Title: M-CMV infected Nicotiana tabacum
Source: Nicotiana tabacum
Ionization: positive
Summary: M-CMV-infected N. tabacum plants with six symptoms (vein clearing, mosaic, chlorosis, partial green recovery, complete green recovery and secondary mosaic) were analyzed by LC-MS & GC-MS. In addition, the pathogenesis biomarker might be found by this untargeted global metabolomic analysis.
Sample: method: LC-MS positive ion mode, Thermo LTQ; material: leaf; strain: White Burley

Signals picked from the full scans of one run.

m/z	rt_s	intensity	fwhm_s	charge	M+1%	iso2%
510.2	81	8.9e3	2	-	-	-
416.0	81	3.9e4	2	1	17	-
378.0	81	3.9e4	2	1	18	-
794.0	81	3.8e4	1	1	43	-
121.1	81	2.0e4	11	-	-	-
470.2	81	1.5e4	2	-	-	-
358.4	81	1.4e4	3	-	-	-
82.3	81	1.0e4	2	-	-	-
477.1	81	1.0e4	2	1	29	27
432.4	81	1.0e4	2	-	-	-
610.2	81	9.7e3	3	-	-	-
612.2	81	9.6e3	2	-	-	-
616.1	81	8.7e3	2	-	-	-
208.2	82	2.1e4	2	-	-	-
366.4	82	2.1e4	4	-	-	-
82.8	82	1.8e4	3	-	-	-
318.1	82	1.7e4	2	-	-	-
317.1	82	1.3e4	2	-	-	-
270.2	82	1.3e4	3	-	-	-
464.1	82	1.3e4	2	1	44	-
259.0	82	1.2e4	2	-	-	-
362.8	82	1.6e4	2	-	-	-
357.3	82	1.4e4	3	-	-	-
343.1	82	1.2e4	2	-	-	-
463.3	82	9.1e3	3	-	-	-
209.3	83	2.2e4	2	-	-	-
238.2	83	1.3e4	2	-	-	-
375.0	83	1.2e4	2	-	-	-
190.2	83	2.2e4	2	-	-	-
306.2	83	1.4e4	2	-	-	-
177.1	83	3.8e4	2	-	-	-
488.3	83	3.5e4	2	-	-	-
267.3	83	2.4e4	2	-	-	-
305.2	83	2.3e4	8	-	-	-
241.2	83	2.3e4	13	-	-	-
113.1	83	2.2e4	2	-	-	-
303.5	83	1.8e4	7	-	-	-
262.1	83	1.6e4	2	-	-	-
174.1	83	1.6e4	4	-	-	-
375.8	83	1.5e4	2	-	-	-
178.1	83	1.1e4	11	-	-	-
114.1	83	1.1e4	12	-	-	-
193.1	84	1.5e4	4	-	-	-
248.1	84	1.3e4	4	-	-	-
156.2	84	1.1e4	3	-	-	-
355.2	84	8.7e3	2	1	35	-
440.9	84	5.0e4	2	1	23	5
242.2	84	9.2e3	5	-	-	-
263.2	85	1.8e4	2	-	-	-
261.2	85	4.8e4	2	-	-	-
498.9	85	1.4e4	2	-	-	-
395.4	85	9.9e3	3	-	-	-
136.0	85	5.2e4	3	-	-	-
119.0	85	3.1e4	3	-	-	-
158.2	85	1.8e4	3	-	-	-
353.5	85	1.2e4	2	-	-	-
268.0	85	1.2e4	3	-	-	-
141.1	85	1.0e4	5	-	-	-
192.1	86	1.7e4	7	-	-	-
284.2	86	9.5e3	2	-	-	-
194.2	86	2.5e4	3	-	-	-
338.3	86	1.4e4	2	-	-	-
221.2	86	1.3e4	3	-	-	-
296.0	86	1.0e4	5	-	-	-
300.2	87	2.3e4	2	-	-	-
332.3	87	1.2e4	3	-	-	-
229.2	87	1.1e4	11	-	-	-
301.3	87	1.0e4	8	-	-	-
364.2	87	9.8e3	3	-	-	-
230.2	87	9.2e3	5	-	-	-
325.1	87	8.8e3	6	-	-	-
291.2	87	5.2e4	2	1	16	-
286.1	87	5.1e4	2	-	-	-
188.1	87	5.0e4	2	-	-	-
204.2	87	3.5e4	9	-	-	-
236.1	87	2.3e4	2	-	-	-
287.0	87	1.7e4	23	-	-	-
290.1	87	9.8e3	2	-	-	-
253.2	87	9.4e3	6	-	-	-
635.3	88	2.9e4	2	1	27	-
319.1	88	1.5e4	2	-	-	-
400.1	88	1.4e4	2	-	-	-
318.3	88	9.8e3	3	-	-	-
235.2	88	8.8e3	8	-	-	-
263.1	88	2.5e4	2	-	-	-
154.1	88	1.2e4	3	-	-	-
410.4	88	1.1e4	3	-	-	-
298.1	88	1.1e4	5	-	-	-
411.2	88	1.0e4	2	-	-	-
410.0	88	2.2e4	3	-	-	-
149.1	89	3.2e4	18	-	-	-
171.1	89	1.8e4	9	-	-	-
300.1	89	1.7e4	2	-	-	-
216.1	89	1.5e4	6	-	-	-
105.9	89	2.2e4	12	-	-	-
259.2	89	1.8e4	2	-	-	-
254.1	89	1.3e4	2	-	-	-
324.1	89	9.0e3	9	-	-	-
201.0	90	1.8e4	8	-	-	-
200.1	90	1.8e4	15	-	-	-
273.2	90	1.5e4	2	-	-	-
131.1	90	1.3e4	2	-	-	-
179.4	90	1.2e4	4	-	-	-
612.2	90	1.5e4	4	1	29	17
431.0	90	1.1e4	1	-	-	-
385.2	90	1.1e4	2	-	-	-
207.3	91	2.5e4	4	-	-	-
267.2	91	2.3e4	3	-	-	-
333.3	91	1.6e4	1	-	-	-
315.1	91	1.3e4	1	-	-	-
445.1	91	1.1e4	3	-	-	-
369.1	91	9.9e3	4	-	-	-
525.1	91	9.3e3	3	1	51	-
157.1	91	5.1e4	2	-	-	-
89.1	91	3.9e4	3	-	-	-
356.3	91	2.4e4	2	1	21	29
82.3	91	1.8e4	2	-	-	-
457.3	91	8.7e3	2	-	-	-
219.1	91	1.8e4	4	-	-	-
412.2	91	1.7e4	3	-	-	-
327.0	91	1.7e4	2	-	-	-
501.8	91	1.3e4	2	-	-	-
587.1	91	1.1e4	2	-	-	-
265.4	91	1.0e4	4	-	-	-
588.3	91	9.4e3	2	-	-	-
480.0	92	2.5e4	1	1	21	-
479.2	92	2.2e4	2	-	-	-
475.5	92	1.8e4	1	-	-	-
368.2	92	1.1e4	3	-	-	-
387.1	92	3.4e4	2	1	19	-
337.3	92	2.5e4	2	1	27	-
275.2	92	2.5e4	2	-	-	-
263.1	92	1.7e4	2	-	-	-
86.1	92	9.4e3	4	-	-	-
384.2	92	9.3e3	2	-	-	-
410.1	93	1.0e4	3	-	-	-
229.2	93	1.6e4	2	-	-	-
567.0	93	4.5e4	1	1	23	-
451.0	93	3.1e4	1	1	24	7
306.2	93	1.6e4	2	-	-	-
210.0	94	4.3e4	21	-	-	-
680.4	94	3.5e4	2	1	28	-
446.2	94	2.2e4	2	1	31	9
314.2	94	1.8e4	2	-	-	-
127.1	94	1.8e4	24	-	-	-
404.1	94	1.2e4	2	-	-	-
236.1	94	1.2e4	5	-	-	-
330.2	94	2.7e4	2	-	-	-
659.3	94	2.6e4	3	-	-	-
441.0	94	9.1e3	8	-	-	-
394.2	94	9.0e3	2	-	-	-
319.2	95	9.8e3	2	-	-	-
152.1	96	2.9e4	8	-	-	-
440.6	96	9.4e3	2	-	-	-
257.2	96	2.9e4	2	-	-	-
122.0	96	2.8e4	2	-	-	-
189.1	96	1.3e4	3	-	-	-
704.1	96	9.2e3	2	1	23	-
636.2	96	1.9e4	2	1	34	-
144.1	96	1.6e4	4	-	-	-
333.3	97	1.1e4	3	1	36	-
238.0	97	3.4e4	2	-	-	-
240.2	97	2.8e4	2	-	-	-
328.2	97	1.5e4	2	-	-	-
474.4	98	1.1e4	2	1	35	-
148.1	98	1.8e4	68	-	-	-
303.5	98	1.8e4	8	-	-	-
226.1	98	1.5e4	4	-	-	-
262.2	99	1.3e4	2	-	-	-
224.1	99	1.1e4	8	-	-	-
323.6	99	1.0e4	3	-	-	-
230.2	99	2.1e4	2	-	-	-
281.1	99	1.3e4	4	-	-	-
268.2	99	1.2e4	3	-	-	-
191.0	100	1.2e4	3	-	-	-
193.2	100	8.7e3	3	-	-	-
322.2	100	2.0e4	3	-	-	-
275.2	100	2.0e4	2	1	23	-
371.2	100	1.7e4	2	-	-	-
340.2	101	5.2e4	2	1	26	10
320.1	101	2.1e4	2	-	-	-
323.3	101	1.3e4	3	-	-	-
212.1	101	1.3e4	8	-	-	-
100.0	101	4.2e4	2	-	-	-
211.1	101	3.8e4	2	-	-	-
213.1	101	1.3e4	5	-	-	-
160.2	102	2.2e4	7	-	-	-
333.3	102	1.5e4	2	-	-	-
374.2	102	1.0e4	3	-	-	-
307.2	102	8.7e3	2	-	-	-
284.2	102	1.3e4	2	-	-	-
326.2	102	1.0e4	3	-	-	-
238.1	103	1.5e4	4	-	-	-
200.1	104	2.8e4	13	-	-	-
358.2	104	2.5e4	2	1	21	-
538.3	104	1.6e4	3	-	-	-
372.1	104	9.4e3	2	-	-	-
485.6	104	2.7e4	1	1	48	13
244.0	104	2.5e4	3	-	-	-
335.3	104	2.1e4	2	-	-	-
